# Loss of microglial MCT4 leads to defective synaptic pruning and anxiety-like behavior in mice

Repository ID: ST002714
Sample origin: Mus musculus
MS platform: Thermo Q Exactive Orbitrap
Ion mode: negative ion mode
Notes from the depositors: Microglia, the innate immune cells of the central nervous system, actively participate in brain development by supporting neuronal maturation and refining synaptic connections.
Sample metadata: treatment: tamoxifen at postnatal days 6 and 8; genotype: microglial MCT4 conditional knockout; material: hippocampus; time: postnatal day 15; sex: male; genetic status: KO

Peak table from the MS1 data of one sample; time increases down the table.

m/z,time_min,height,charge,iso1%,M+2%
263.130,1.83,7.5e3,-,-,-
253.093,1.84,6.5e4,-,-,-
209.102,1.84,6.4e4,-,-,-
208.105,1.84,5.9e4,-,-,-
151.039,1.84,4.2e4,-,-,-
224.121,1.84,2.2e4,-,-,-
224.953,1.84,1.7e4,-,-,-
161.936,1.84,1.6e4,-,-,-
177.091,1.84,1.6e4,-,-,-
338.897,1.84,1.1e4,-,-,-
175.951,1.84,1.0e4,-,-,-
290.934,1.84,9.7e3,-,-,-
472.973,1.84,7.5e3,-,-,-
132.943,1.84,7.1e3,-,-,-
351.217,1.84,5.7e4,-,-,-
153.923,1.84,9.7e3,-,-,-
225.061,1.85,4.8e4,-,-,-
309.153,1.85,3.9e4,-,-,-
211.046,1.85,1.8e4,-,-,-
127.896,1.86,1.7e4,-,-,-
141.091,1.86,1.7e4,-,-,-
79.955,1.86,1.4e4,-,-,-
211.127,1.86,1.3e4,-,-,-
552.330,1.86,8.9e3,-,-,-
602.346,1.86,8.8e3,-,-,-
89.939,1.86,8.2e3,-,-,-
241.107,1.86,7.0e3,-,-,-
158.126,1.86,6.0e3,-,-,-
359.065,1.87,9.7e4,1,17,-
125.899,1.87,5.2e4,-,-,-
313.114,1.87,4.4e4,-,-,-
283.191,1.87,3.3e4,-,-,-
162.099,1.87,2.7e4,-,-,-
135.970,1.87,2.4e4,-,-,-
223.028,1.87,2.2e4,-,-,-
544.267,1.87,1.7e4,-,-,-
238.097,1.87,1.6e4,-,-,-
540.330,1.87,1.5e4,-,-,-
588.330,1.87,1.4e4,-,-,-
538.314,1.87,1.3e4,-,-,-
582.377,1.87,1.3e4,-,-,-
251.112,1.87,1.3e4,-,-,-
182.988,1.87,1.3e4,-,-,-
347.046,1.87,1.2e4,-,-,-
296.085,1.87,1.1e4,-,-,-
100.003,1.87,1.0e4,-,-,-
156.065,1.87,1.0e4,-,-,-
134.864,1.87,8.6e3,-,-,-
500.278,1.87,7.7e3,-,-,-
116.919,1.87,7.2e3,-,-,-
121.914,1.87,7.0e3,-,-,-
125.059,1.87,6.2e3,-,-,-
116.923,1.87,6.0e3,-,-,-
323.168,1.87,3.2e4,-,-,-
305.032,1.87,8.5e3,-,-,-
65.013,1.87,5.6e3,-,-,-
279.163,1.88,6.4e4,-,-,-
555.272,1.88,5.1e4,-,-,-
183.010,1.88,3.0e4,-,-,-
436.283,1.88,2.7e4,-,-,-
257.175,1.88,1.8e4,-,-,-
273.075,1.89,1.1e4,-,-,-
111.019,1.89,4.7e3,-,-,-
597.304,1.90,5.9e4,-,-,-
138.018,1.90,5.2e4,-,-,-
522.283,1.90,1.6e4,-,-,-
337.184,1.90,1.5e4,-,-,-
183.102,1.90,3.8e3,-,-,-
135.944,1.90,8.5e4,-,-,-
137.939,1.90,3.0e4,-,-,-
393.171,1.90,2.2e4,-,-,-
291.160,1.90,1.6e4,-,-,-
268.192,1.90,1.5e4,-,-,-
165.836,1.90,1.4e4,-,-,-
211.133,1.90,9.1e3,-,-,-
190.858,1.90,7.9e3,-,-,-
189.094,1.90,5.4e3,-,-,-
103.955,1.90,4.9e3,-,-,-
88.002,1.90,4.2e3,-,-,-
150.001,1.91,7.8e4,-,-,-
509.287,1.91,2.3e4,-,-,-
163.839,1.91,1.2e4,-,-,-
168.029,1.91,7.2e3,-,-,-
315.145,1.91,4.5e3,-,-,-
295.086,1.92,8.9e4,-,-,-
708.348,1.92,2.9e4,3,85,-
371.083,1.92,1.4e4,-,-,-
390.277,1.92,7.4e3,-,-,-
748.569,1.92,6.5e3,-,-,-
349.204,1.92,6.4e3,-,-,-
776.581,1.92,6.0e3,-,-,-
154.946,1.92,5.0e3,-,-,-
389.181,1.92,4.8e3,-,-,-
88.039,1.92,4.3e3,-,-,-
221.211,1.92,4.1e3,-,-,-
213.149,1.93,3.5e4,-,-,-
329.288,1.93,3.4e4,1,23,-
367.214,1.93,2.5e4,-,-,-
462.299,1.93,2.3e4,-,-,-
430.181,1.93,2.1e4,-,-,-
